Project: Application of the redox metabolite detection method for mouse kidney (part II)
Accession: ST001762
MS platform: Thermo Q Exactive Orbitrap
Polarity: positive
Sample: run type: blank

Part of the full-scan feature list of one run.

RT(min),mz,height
0.65,610.184,5.0e5
0.65,380.207,4.9e5
0.65,198.124,3.6e5
0.65,399.250,3.4e5
0.65,171.120,3.4e5
0.65,439.244,3.0e5
0.65,387.249,2.9e5
0.65,157.097,2.9e5
0.65,393.238,2.2e5
0.67,369.428,5.1e5
0.67,330.238,4.6e5
0.67,319.201,3.8e5
0.67,292.175,3.7e5
0.67,332.206,3.5e5
0.67,405.238,3.2e5
0.67,390.247,2.8e5
0.67,438.231,2.7e5
0.67,314.159,2.5e5
0.67,449.367,2.4e5
0.67,118.086,2.2e5
0.70,348.201,4.5e5
0.70,329.207,3.8e5
0.70,329.227,3.6e5
0.70,395.254,3.5e5
0.70,360.239,2.8e5
0.70,415.263,2.8e5
0.70,169.086,2.7e5
0.70,351.239,2.7e5
0.70,275.175,2.3e5
0.72,449.264,5.8e5
0.72,352.175,5.0e5
0.72,426.260,4.2e5
0.72,298.195,3.4e5
0.72,391.223,2.9e5
0.72,352.212,2.0e5
0.75,219.195,5.8e5
0.75,545.461,3.7e5
0.75,398.231,3.1e5
0.75,330.170,2.5e5
0.75,373.233,2.4e5
0.75,304.175,2.2e5
0.77,358.186,4.7e5
0.77,171.120,4.5e5
0.77,517.270,4.5e5
0.80,381.238,4.7e5
0.82,151.097,3.2e5
0.82,168.069,2.8e5
0.82,403.259,2.5e5
0.84,389.207,4.0e5
0.84,478.302,3.7e5
0.84,263.127,2.7e5
0.84,128.107,2.6e5
0.84,457.289,2.5e5
0.84,346.186,2.5e5
0.84,118.123,2.3e5
0.87,298.346,3.5e5
0.87,193.143,3.1e5
0.87,273.144,2.9e5
0.87,284.218,2.3e5
0.89,284.211,5.9e5
0.89,209.129,4.1e5
0.89,311.196,4.1e5
0.89,337.184,3.8e5
0.89,186.113,3.3e5
0.89,357.202,2.6e5
0.89,232.154,2.5e5
0.89,71.049,2.2e5
0.89,243.149,2.0e5
0.92,333.202,5.7e5
0.92,372.265,4.8e5
0.92,212.128,4.8e5
0.92,376.259,4.5e5
0.92,74.099,4.4e5
0.92,155.107,3.3e5
0.92,454.272,3.0e5
0.92,128.071,2.7e5
0.92,212.112,2.6e5
0.92,258.133,2.1e5
0.92,136.022,2.1e5
0.94,410.217,4.0e5
0.94,100.076,2.6e5
0.94,166.086,2.5e5
0.97,320.170,4.4e5
0.97,171.105,4.3e5
0.97,172.152,3.6e5
0.97,324.200,3.2e5
0.97,406.208,3.0e5
0.97,116.071,2.3e5
0.99,286.184,5.3e5
0.99,251.185,3.3e5
0.99,271.165,3.2e5
0.99,432.223,3.0e5
0.99,338.196,2.7e5
0.99,335.196,2.6e5
1.01,290.160,3.8e5
1.01,285.290,2.8e5
1.01,120.056,2.4e5
1.01,327.191,2.3e5
1.04,311.160,4.8e5
1.04,388.211,4.7e5
1.04,410.184,4.6e5
1.04,212.081,3.7e5
1.04,195.065,2.9e5
1.04,426.211,2.2e5
1.06,507.291,4.9e5
1.06,468.307,4.2e5
1.06,276.144,3.5e5
1.06,478.302,3.4e5
1.06,213.123,3.3e5
1.09,274.165,4.6e5
1.09,280.175,4.5e5
1.09,288.180,4.4e5
1.09,171.119,4.3e5
1.09,442.270,3.4e5
1.09,364.213,2.9e5
1.09,148.112,2.9e5
1.09,136.105,2.6e5
1.11,256.202,5.1e5
1.11,284.183,4.9e5
1.11,351.191,4.6e5
1.11,355.242,4.4e5
1.11,403.244,4.1e5
1.11,262.164,4.1e5
1.11,340.394,3.9e5
1.11,417.241,3.9e5
1.11,255.134,3.1e5
1.11,298.164,2.8e5
1.11,324.191,2.4e5
1.11,128.107,2.4e5
1.13,324.181,4.7e5
1.13,310.221,4.6e5
1.13,657.255,4.2e5
1.13,374.181,3.4e5
1.13,168.069,3.1e5
1.13,340.223,2.9e5
1.13,212.177,2.8e5
1.13,156.102,2.6e5
1.13,312.191,2.1e5
1.16,241.173,5.9e5
1.16,374.244,5.5e5
1.16,444.286,4.5e5
1.16,289.176,4.5e5
1.16,424.233,4.2e5
1.16,342.192,3.3e5
1.16,428.239,3.1e5
1.16,277.155,3.0e5
1.16,446.167,2.6e5
1.18,399.268,5.2e5
1.18,177.055,4.1e5
1.18,502.276,3.0e5
1.18,345.202,3.0e5
1.21,472.209,5.8e5
1.21,376.212,5.6e5
1.21,301.175,5.5e5
1.21,379.238,5.3e5
1.21,261.181,3.8e5
1.21,193.143,3.6e5
1.21,422.217,3.1e5
1.21,451.259,2.7e5
1.21,276.159,2.7e5
1.21,243.160,2.4e5
1.21,519.326,2.2e5
1.21,368.207,2.1e5
1.23,202.107,5.7e5
1.23,245.149,5.6e5
1.23,303.191,5.3e5
1.23,366.211,5.0e5
1.23,428.254,4.6e5
1.23,272.196,4.2e5
1.23,379.223,4.2e5
1.23,320.206,3.8e5
1.23,291.191,3.7e5
1.23,235.080,3.6e5
1.23,339.191,3.6e5
1.23,410.217,3.4e5
1.23,290.186,3.3e5
1.23,243.134,3.3e5
1.23,393.238,3.2e5
1.23,440.276,2.9e5
1.23,197.129,2.9e5
1.23,484.302,2.8e5
1.23,236.139,2.8e5
1.23,298.212,2.6e5
1.23,273.253,2.5e5
1.23,355.186,2.4e5
1.26,302.160,5.4e5
1.26,202.180,5.2e5
1.26,353.121,4.9e5
1.26,334.165,4.8e5
1.26,313.321,4.4e5
1.26,270.133,4.0e5
1.26,363.191,3.9e5
1.26,154.086,3.8e5
1.26,456.270,3.2e5
1.26,398.230,3.0e5
1.26,211.108,2.9e5
1.26,312.144,2.9e5
1.26,405.238,2.7e5
1.26,351.239,2.6e5
1.28,381.217,2.5e5
